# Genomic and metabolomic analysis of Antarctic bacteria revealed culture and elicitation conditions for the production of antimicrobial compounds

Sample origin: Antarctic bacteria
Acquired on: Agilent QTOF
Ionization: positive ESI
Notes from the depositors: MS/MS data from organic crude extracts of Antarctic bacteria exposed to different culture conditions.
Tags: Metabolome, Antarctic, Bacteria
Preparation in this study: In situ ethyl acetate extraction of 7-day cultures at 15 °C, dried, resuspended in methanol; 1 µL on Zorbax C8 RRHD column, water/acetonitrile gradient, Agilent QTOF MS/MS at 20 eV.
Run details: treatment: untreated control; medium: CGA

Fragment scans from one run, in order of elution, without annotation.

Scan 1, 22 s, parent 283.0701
m/z | int
---: | ---:
219.0740 | 141
220.0791 | 24
283.0729 | 999

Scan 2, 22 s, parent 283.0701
m/z | int
---: | ---:
117.0888 | 21
186.0075 | 21
192.0496 | 324
193.0501 | 27
219.0726 | 982
220.0772 | 159
221.0759 | 24
283.0716 | 999

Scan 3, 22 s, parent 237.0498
m/z | int
---: | ---:
94.0647 | 49
166.0818 | 73
177.0663 | 70
191.9358 | 87
194.1295 | 99
195.1141 | 55
237.0532 | 999

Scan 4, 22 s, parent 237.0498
m/z | int
---: | ---:
71.0660 | 61
81.0549 | 183
96.0053 | 54
97.9953 | 58
104.9860 | 79
111.0772 | 99
123.0766 | 128
142.8744 | 91
150.0396 | 151
151.0299 | 208
152.0988 | 72
158.9197 | 62
168.0806 | 79
176.1402 | 74
178.1189 | 71
178.9602 | 117
197.1075 | 215
237.0503 | 999

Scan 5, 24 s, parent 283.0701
m/z | int
---: | ---:
190.0582 | 120
192.0405 | 41
219.0737 | 999
220.0781 | 147
225.2628 | 123
239.0496 | 104
283.0715 | 898

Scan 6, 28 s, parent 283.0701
m/z | int
---: | ---:
70.0639 | 7
152.9716 | 13
188.9103 | 15
219.0728 | 106
220.0778 | 31
240.9246 | 10
240.9940 | 9
241.0255 | 29
242.0331 | 9
242.9964 | 14
268.0537 | 16
283.0716 | 999

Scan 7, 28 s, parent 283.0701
m/z | int
---: | ---:
131.0011 | 49
141.9911 | 45
162.9068 | 23
179.0084 | 69
190.0525 | 50
192.0586 | 112
211.0117 | 174
219.0715 | 623
220.0779 | 94
220.9986 | 64
222.1187 | 81
239.0117 | 158
241.0259 | 76
258.0382 | 67
258.9168 | 47
262.9232 | 26
268.0427 | 44
283.0707 | 999

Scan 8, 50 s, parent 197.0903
m/z | int
---: | ---:
58.0670 | 109
68.0576 | 208
69.0560 | 112
84.0475 | 697
85.0453 | 231
86.0648 | 351
95.0648 | 111
101.0760 | 178
113.1100 | 125
115.0626 | 184
126.0868 | 164
136.0688 | 182
139.1250 | 165
141.0703 | 999
141.1075 | 248
151.0947 | 165
153.1476 | 186
169.1374 | 608

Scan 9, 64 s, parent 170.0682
m/z | int
---: | ---:
56.9924 | 198
58.0371 | 287
65.0099 | 99
68.0205 | 999
69.0253 | 113
72.0113 | 94
77.0074 | 74
85.0073 | 82
86.0293 | 483
95.9979 | 75
96.0115 | 71
97.0065 | 132
98.0181 | 172
115.0244 | 220
116.0235 | 171
139.0162 | 85
142.0234 | 80
143.0340 | 100

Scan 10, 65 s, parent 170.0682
m/z | int
---: | ---:
56.9945 | 85
68.0237 | 51
69.0273 | 187
71.0082 | 403
72.0487 | 47
85.0090 | 306
86.0294 | 999
91.0196 | 410
98.0184 | 165
124.0278 | 142
126.0150 | 90
142.0356 | 216
152.0253 | 143
154.0315 | 91

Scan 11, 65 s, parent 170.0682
m/z | int
---: | ---:
56.0124 | 184
58.0130 | 141
68.0196 | 279
69.0264 | 534
71.0094 | 139
71.0294 | 79
84.0176 | 68
84.0510 | 79
86.0297 | 999
87.0368 | 155
93.9938 | 160
98.0151 | 367
125.0346 | 62
126.0111 | 135
142.0274 | 64
151.0126 | 107
152.0244 | 97
153.0264 | 59

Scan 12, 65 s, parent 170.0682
m/z | int
---: | ---:
54.0069 | 83
56.0105 | 69
56.0220 | 126
58.0372 | 434
65.0087 | 90
68.0207 | 999
69.0270 | 62
77.0065 | 67
79.0229 | 128
86.0294 | 213
89.0063 | 77
91.0233 | 67
115.0197 | 35
116.0209 | 192
117.0228 | 126

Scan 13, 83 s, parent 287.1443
m/z | int
---: | ---:
107.0696 | 226
162.1187 | 140
188.9877 | 263
195.0444 | 192
252.1642 | 174
254.2108 | 91
287.1421 | 999

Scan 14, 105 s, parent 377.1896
m/z | int
---: | ---:
113.0534 | 49
164.0382 | 16
187.9857 | 99
213.0535 | 13
229.1364 | 81
275.2287 | 23
281.1813 | 73
295.2245 | 37
317.1565 | 28
333.0698 | 32
362.1908 | 32
375.2730 | 12
377.1933 | 999

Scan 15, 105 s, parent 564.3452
m/z | int
---: | ---:
68.0480 | 9
110.0730 | 34
202.0765 | 17
252.1026 | 48
339.1359 | 23
357.1335 | 25
364.2626 | 23
409.2737 | 44
420.2193 | 9
432.2885 | 17
447.2185 | 37
455.2017 | 16
520.3813 | 25
528.2692 | 8
534.3395 | 38
547.2567 | 13
547.3134 | 20
564.3475 | 999

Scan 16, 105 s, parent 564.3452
m/z | int
---: | ---:
86.0571 | 89
107.0598 | 62
110.0704 | 999
120.0578 | 70
127.0431 | 85
159.0781 | 73
198.2207 | 181
219.1713 | 53
252.1116 | 144
285.2514 | 75
286.0936 | 79
290.2513 | 57
291.1205 | 58
303.1248 | 205
304.1272 | 50
319.2536 | 49
336.2842 | 51
532.3075 | 98

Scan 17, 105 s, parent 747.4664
m/z | int
---: | ---:
267.1379 | 15
475.3108 | 22
502.3302 | 15
589.3465 | 7
664.3357 | 11
687.2747 | 12
730.4936 | 21
743.8521 | 10
747.4727 | 999

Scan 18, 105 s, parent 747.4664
m/z | int
---: | ---:
184.0935 | 12
229.1553 | 13
243.1192 | 10
362.2378 | 8
461.3101 | 20
473.2372 | 8
490.2979 | 10
496.3496 | 15
654.2764 | 6
661.1921 | 12
714.9230 | 5
742.8091 | 6
743.0034 | 7
743.8616 | 6
747.4725 | 999

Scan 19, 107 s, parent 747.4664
m/z | int
---: | ---:
74.0189 | 75
319.2853 | 44
438.2260 | 49
456.1547 | 82
563.8088 | 34
603.3804 | 11
630.3885 | 10
636.3407 | 13
702.5974 | 6
730.1774 | 15
732.4666 | 29
733.2903 | 13
745.4849 | 12
747.4708 | 999

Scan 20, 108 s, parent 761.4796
m/z | int
---: | ---:
394.2418 | 5
418.3055 | 5
586.9893 | 6
626.2401 | 5
761.4897 | 999

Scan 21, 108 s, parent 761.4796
m/z | int
---: | ---:
132.1013 | 6
254.0569 | 11
264.1324 | 6
281.1564 | 8
344.2389 | 9
408.1535 | 6
412.1765 | 6
454.0727 | 10
744.4474 | 11
745.4485 | 9
761.4893 | 999

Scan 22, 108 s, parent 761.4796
m/z | int
---: | ---:
236.1404 | 10
280.1955 | 12
346.0764 | 9
376.2477 | 9
378.2391 | 13
390.2262 | 11
394.2382 | 26
472.2822 | 11
475.3385 | 15
505.2788 | 12
532.2684 | 13
546.2938 | 15
603.3720 | 39
698.4410 | 17
716.4575 | 11
743.4993 | 16
745.4417 | 18
761.4881 | 999

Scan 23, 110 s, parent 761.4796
m/z | int
---: | ---:
179.0821 | 8
518.2577 | 9
603.3849 | 6
746.1838 | 11
757.9419 | 10
759.1990 | 9
761.4878 | 999

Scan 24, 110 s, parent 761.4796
m/z | int
---: | ---:
161.0360 | 21
282.1537 | 12
405.1913 | 17
581.4811 | 25
586.3953 | 7
603.3719 | 27
661.3959 | 51
689.3892 | 10
701.1046 | 8
720.3526 | 9
745.4472 | 18
757.7230 | 7
761.4892 | 999

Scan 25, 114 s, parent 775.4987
m/z | int
---: | ---:
164.0391 | 11
374.2081 | 9
502.2854 | 7
617.3995 | 7
618.3958 | 7
741.3209 | 6
757.4941 | 6
771.3369 | 12
775.5056 | 999

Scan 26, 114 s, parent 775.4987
m/z | int
---: | ---:
283.1032 | 10
376.2552 | 7
408.4846 | 13
475.3280 | 6
519.2820 | 8
617.4159 | 6
677.2993 | 6
775.5070 | 999

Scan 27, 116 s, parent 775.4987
m/z | int
---: | ---:
137.0093 | 12
139.0358 | 22
267.1393 | 12
508.2766 | 20
531.2289 | 23
617.3898 | 18
698.2238 | 19
770.5115 | 7
770.7510 | 6
772.4462 | 10
775.5057 | 999

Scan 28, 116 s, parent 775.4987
m/z | int
---: | ---:
113.0260 | 25
140.0651 | 34
256.1090 | 14
365.1012 | 14
371.1062 | 15
399.2164 | 20
475.2182 | 16
492.2083 | 6
503.3358 | 9
775.5051 | 999

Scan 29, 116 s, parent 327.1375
m/z | int
---: | ---:
57.0712 | 283
58.9980 | 178
118.9712 | 191
118.9869 | 211
187.0820 | 183
207.1722 | 143
212.0898 | 213
227.1413 | 274
237.0490 | 175
239.1999 | 237
271.0462 | 277
275.2005 | 195
277.1712 | 414
295.1894 | 290
309.0934 | 199
311.1692 | 279
312.1088 | 180
327.1372 | 999

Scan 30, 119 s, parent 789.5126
m/z | int
---: | ---:
390.2567 | 6
631.4228 | 7
789.5214 | 999

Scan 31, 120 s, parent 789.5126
m/z | int
---: | ---:
347.2556 | 43
394.2348 | 30
564.2289 | 29
567.1232 | 38
634.6486 | 23
676.2833 | 10
697.9204 | 10
752.0307 | 63
785.0038 | 10
787.4770 | 30
789.5198 | 999

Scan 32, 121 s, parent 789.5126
m/z | int
---: | ---:
106.0300 | 85
140.0727 | 18
203.0374 | 26
264.1277 | 21
406.0549 | 20
457.1846 | 31
459.1198 | 28
537.4560 | 24
550.2692 | 38
587.2769 | 33
607.2587 | 16
654.1876 | 31
663.3459 | 21
677.3752 | 40
733.3826 | 21
772.4796 | 26
785.0834 | 13
789.5195 | 999

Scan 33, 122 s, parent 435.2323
m/z | int
---: | ---:
172.2106 | 6
244.0578 | 17
363.1765 | 7
378.2481 | 14
379.1637 | 13
401.2159 | 13
435.2310 | 999

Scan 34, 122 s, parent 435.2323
m/z | int
---: | ---:
85.0626 | 264
120.0319 | 106
121.0584 | 295
133.0317 | 87
181.0572 | 774
186.1209 | 95
197.0852 | 84
199.0130 | 179
201.1496 | 84
234.1380 | 120
303.1117 | 117
310.0790 | 383
345.0559 | 69
351.2568 | 62
355.1422 | 71
407.1948 | 163
417.2053 | 71
435.2291 | 999

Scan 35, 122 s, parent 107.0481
m/z | int
---: | ---:
53.0355 | 70
55.0256 | 69
65.0377 | 9
66.0326 | 9
67.0230 | 46
67.0508 | 15
68.0488 | 30
69.0271 | 38
77.0351 | 210
79.0509 | 44
80.0506 | 101
81.0665 | 81
81.9347 | 30
91.0473 | 98
92.0563 | 84
107.0446 | 999

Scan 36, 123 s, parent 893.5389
m/z | int
---: | ---:
137.9906 | 8
437.1844 | 15
476.3307 | 12
566.2704 | 13
613.2610 | 9
773.4304 | 13
853.0410 | 8
875.5185 | 11
887.9916 | 6
890.6004 | 9
891.7668 | 6
893.5446 | 999

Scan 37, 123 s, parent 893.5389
m/z | int
---: | ---:
140.0561 | 8
151.0379 | 8
160.0324 | 16
391.2770 | 10
437.1747 | 37
453.1720 | 9
467.0700 | 7
481.2930 | 7
526.2807 | 6
633.3665 | 17
889.5614 | 6
889.8473 | 6
893.5466 | 999

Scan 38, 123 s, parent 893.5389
m/z | int
---: | ---:
107.9661 | 12
152.0231 | 17
216.0829 | 18
218.0498 | 26
222.1186 | 32
283.1389 | 15
362.2216 | 19
390.2468 | 11
435.2511 | 11
439.2127 | 11
520.3370 | 12
546.3570 | 12
589.3680 | 13
626.7449 | 12
659.4498 | 13
777.4462 | 12
875.5370 | 13
893.5446 | 999

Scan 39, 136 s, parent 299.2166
m/z | int
---: | ---:
55.0545 | 999
61.0109 | 984
115.0510 | 190
126.0556 | 145
131.0762 | 155
163.0789 | 273
202.0881 | 53
243.1139 | 287

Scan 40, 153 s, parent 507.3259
m/z | int
---: | ---:
83.0032 | 102
95.0345 | 32
109.0949 | 42
112.0388 | 117
126.0557 | 108
127.0289 | 76
142.0493 | 87
143.0589 | 31
155.0552 | 74
171.0505 | 65
184.1049 | 30
187.0732 | 27
200.0993 | 31
243.1087 | 53
259.0960 | 28
381.1781 | 94
421.2088 | 148
507.3212 | 999

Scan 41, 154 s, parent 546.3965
m/z | int
---: | ---:
89.0507 | 27
133.0736 | 123
147.0776 | 31
149.0858 | 88
178.0999 | 36
249.2109 | 55
291.2312 | 50
297.1508 | 44
335.2436 | 21
347.2517 | 33
360.8163 | 17
403.2239 | 198
441.3092 | 48
529.2880 | 41
529.3672 | 392
530.3607 | 214
532.3401 | 105
546.3917 | 999

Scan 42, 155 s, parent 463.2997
m/z | int
---: | ---:
57.0574 | 184
81.0240 | 552
86.0459 | 578
86.0850 | 341
107.0704 | 206
112.0362 | 420
121.0870 | 237
139.0566 | 290
156.0607 | 205
184.0944 | 651
203.1672 | 435
215.0719 | 999
229.1486 | 196
337.1427 | 407
338.1461 | 171
377.1672 | 663
377.1913 | 280
391.1904 | 224

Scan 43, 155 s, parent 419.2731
m/z | int
---: | ---:
57.0588 | 999

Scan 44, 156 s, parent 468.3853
m/z | int
---: | ---:
71.0771 | 54
89.0484 | 442
117.0772 | 79
133.0695 | 209
147.0918 | 60
155.0924 | 59
177.1005 | 73
206.0760 | 44
207.0633 | 53
283.1604 | 252
284.1628 | 50
315.1648 | 100
384.2708 | 57
415.1872 | 43
428.8338 | 42
451.3518 | 999
452.3549 | 431
453.3576 | 96

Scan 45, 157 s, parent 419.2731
m/z | int
---: | ---:
57.0595 | 296
71.0792 | 197
72.0811 | 117
81.0592 | 206
83.0354 | 122
87.0340 | 248
89.0482 | 471
133.0747 | 672
134.0780 | 127
161.0986 | 144
177.1014 | 400
185.1008 | 165
239.1364 | 999
240.1370 | 288
252.1120 | 91
271.2531 | 114
373.2937 | 132
378.3095 | 106

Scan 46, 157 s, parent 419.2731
m/z | int
---: | ---:
57.0608 | 999
62.0102 | 135
71.0737 | 853
72.0765 | 89
73.0172 | 102
83.0707 | 184
89.0492 | 617
130.0607 | 135
167.0736 | 87
169.0164 | 121
172.0536 | 94
191.0919 | 179
208.1068 | 106
251.0261 | 129
293.1642 | 119
302.1647 | 93
333.7363 | 212
379.3012 | 85

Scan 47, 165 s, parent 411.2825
m/z | int
---: | ---:
73.0654 | 41
89.0557 | 62
183.0938 | 45
205.1371 | 18
249.1993 | 13
270.1418 | 15
271.1485 | 25
324.2912 | 29
327.2238 | 52
387.2233 | 8
393.2689 | 80
395.2363 | 72
395.2801 | 21
411.2873 | 999

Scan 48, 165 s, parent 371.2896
m/z | int
---: | ---:
57.0691 | 133
157.1573 | 229
163.1499 | 109
187.1515 | 153
218.0724 | 51
257.2184 | 134
263.1575 | 66
267.0014 | 178
276.2116 | 78
283.2617 | 117
283.8215 | 398
313.2036 | 100
317.2111 | 131
321.2355 | 87
355.2065 | 122
356.2305 | 92
357.2631 | 335
371.2870 | 999

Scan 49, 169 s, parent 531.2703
m/z | int
---: | ---:
91.0518 | 32
111.0471 | 33
119.0844 | 999
120.0890 | 59
133.0643 | 109
133.1000 | 47
157.0488 | 39
167.0635 | 25
174.1264 | 26
235.1438 | 36
237.1567 | 23
279.1248 | 29
307.1156 | 69
308.1141 | 23
337.1079 | 37
397.2070 | 45
411.1703 | 88
531.2728 | 626

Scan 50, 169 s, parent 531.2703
m/z | int
---: | ---:
119.0850 | 999
120.0887 | 108
133.0635 | 108
170.1841 | 20

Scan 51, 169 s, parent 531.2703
m/z | int
---: | ---:
59.0580 | 30
67.0533 | 22
91.0522 | 28
119.0854 | 999
120.0884 | 182
133.0657 | 120
134.0680 | 37

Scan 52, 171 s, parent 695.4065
m/z | int
---: | ---:
59.0607 | 33
289.0571 | 62
367.2395 | 87
412.2825 | 37
533.4523 | 46
580.4912 | 30
584.4133 | 17
643.3381 | 13
688.5342 | 125
695.4100 | 999

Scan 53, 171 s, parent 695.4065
m/z | int
---: | ---:
135.0744 | 130
163.1067 | 137
219.1723 | 141
221.1116 | 181
231.1681 | 222
237.1426 | 212
242.2842 | 254
307.1815 | 110
325.1918 | 113
351.2352 | 119
387.2664 | 307
509.3226 | 193
554.4763 | 121
556.5047 | 186
561.3571 | 105
665.3249 | 151
679.4571 | 117
695.4106 | 999

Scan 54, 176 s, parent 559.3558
m/z | int
---: | ---:
86.0963 | 298
88.0473 | 25
133.0587 | 46
177.1114 | 107
223.1298 | 76
316.2396 | 80
383.3000 | 27
404.2168 | 33
449.3477 | 50
474.2979 | 18
559.3582 | 999

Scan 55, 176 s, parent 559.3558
m/z | int
---: | ---:
86.0962 | 999
86.1177 | 26
139.0357 | 219
150.0895 | 258
306.1151 | 252
307.1072 | 80
307.9500 | 146
362.1790 | 43
363.1707 | 120
375.3602 | 288
400.9764 | 54
406.4099 | 110
414.2695 | 66
504.2300 | 31
504.3962 | 306
515.3393 | 38
556.0024 | 51
559.3506 | 229

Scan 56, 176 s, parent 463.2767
m/z | int
---: | ---:
73.0330 | 136
85.1003 | 26
90.0638 | 17
93.0647 | 12
133.0896 | 22
221.2197 | 54
224.1446 | 34
239.1459 | 96
354.2257 | 16
355.2291 | 76
356.2221 | 47
416.5105 | 11
435.3227 | 10
446.3329 | 25
449.9123 | 10
450.2210 | 90
463.2815 | 999

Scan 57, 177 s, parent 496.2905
m/z | int
---: | ---:
222.2173 | 223
496.2954 | 999

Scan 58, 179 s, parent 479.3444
m/z | int
---: | ---:
135.1148 | 90
161.1156 | 71
201.1796 | 174
239.1555 | 62
252.1838 | 13
301.1567 | 99
368.2553 | 145
437.3440 | 49
463.3912 | 96
464.3961 | 116
479.3457 | 999

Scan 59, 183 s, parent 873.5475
m/z | int
---: | ---:
561.2979 | 11
829.0093 | 22
869.2042 | 11
870.9960 | 10
873.5469 | 999

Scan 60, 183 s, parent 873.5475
m/z | int
---: | ---:
260.1695 | 11
261.1681 | 21
277.2339 | 5
431.0736 | 10
484.2670 | 11
508.2674 | 12
578.5083 | 11
589.3873 | 13
602.2656 | 20
701.4987 | 17
732.5589 | 9
870.9996 | 7
873.5519 | 999

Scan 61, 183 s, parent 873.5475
m/z | int
---: | ---:
89.0563 | 38
99.0795 | 39
203.0987 | 63
219.0787 | 11
259.1723 | 18
284.2670 | 20
437.2033 | 24
483.1190 | 66
593.5667 | 31
646.4799 | 57
709.3136 | 18
804.2435 | 14
830.5368 | 21
847.5153 | 24
847.7065 | 22
869.5713 | 17
869.6528 | 19
873.5467 | 999

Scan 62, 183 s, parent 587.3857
m/z | int
---: | ---:
391.2357 | 7
587.3912 | 999

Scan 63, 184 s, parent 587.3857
m/z | int
---: | ---:
101.0760 | 53
107.0871 | 50
167.0682 | 33
193.1198 | 39
194.1216 | 35
303.1176 | 97
304.2474 | 35
305.1225 | 25
308.2921 | 24
325.3151 | 27
334.1942 | 34
379.3359 | 20
423.3051 | 17
453.3179 | 41
455.3167 | 34
571.3785 | 29
571.5516 | 35
587.3930 | 999

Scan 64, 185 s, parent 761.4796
m/z | int
---: | ---:
251.1235 | 6
761.4835 | 999

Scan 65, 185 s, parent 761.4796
m/z | int
---: | ---:
761.4851 | 999

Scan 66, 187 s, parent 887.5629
m/z | int
---: | ---:
347.0637 | 7
853.4166 | 5
884.4009 | 7
887.5717 | 999

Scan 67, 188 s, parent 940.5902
m/z | int
---: | ---:
75.1034 | 6
219.1656 | 37
855.4788 | 23
922.6042 | 10
937.8576 | 12
938.1240 | 8
940.5958 | 999

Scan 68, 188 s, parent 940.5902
m/z | int
---: | ---:
204.1479 | 38
219.1698 | 34
220.1758 | 14
345.1389 | 58
448.2716 | 16
604.5405 | 45
618.5677 | 17
662.3918 | 49
682.6321 | 31
755.6110 | 16
934.5952 | 17
940.5984 | 999

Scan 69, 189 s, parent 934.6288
m/z | int
---: | ---:
275.1601 | 226
419.3525 | 175
527.3048 | 619
564.2694 | 180
638.2972 | 167
639.2833 | 207
664.3091 | 206
693.3648 | 484
694.3540 | 406
731.4086 | 430
749.4277 | 356
749.4556 | 292
750.4231 | 528
803.0452 | 427
805.4620 | 312
844.5307 | 173
918.5989 | 201
934.6237 | 999

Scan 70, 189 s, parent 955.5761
m/z | int
---: | ---:
953.3235 | 999

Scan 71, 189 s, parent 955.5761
m/z | int
---: | ---:
245.2217 | 5
317.1664 | 11
352.8156 | 7
887.5759 | 8
888.5680 | 7
955.5873 | 999

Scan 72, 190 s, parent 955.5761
m/z | int
---: | ---:
87.0414 | 17
115.0696 | 8
211.1376 | 9
219.1738 | 22
283.1375 | 7
310.1430 | 9
317.1648 | 14
322.3134 | 19
459.2222 | 8
495.3942 | 8
672.5071 | 9
673.4573 | 11
887.5737 | 13
888.5913 | 7
889.5957 | 9
899.5056 | 9
900.5225 | 13
955.5888 | 999

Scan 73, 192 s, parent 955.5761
m/z | int
---: | ---:
81.0292 | 245
87.0477 | 194
95.0526 | 435
163.1082 | 408
249.1297 | 73
407.1782 | 177
537.4725 | 183
544.3492 | 137
581.3903 | 57
583.3308 | 300
673.4579 | 371
674.4565 | 94
691.4593 | 43
701.4982 | 999
730.4272 | 178
743.8893 | 78
819.5352 | 54
919.7247 | 95

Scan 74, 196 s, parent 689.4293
m/z | int
---: | ---:
101.0968 | 999
422.2519 | 873
450.9184 | 561
671.4311 | 560
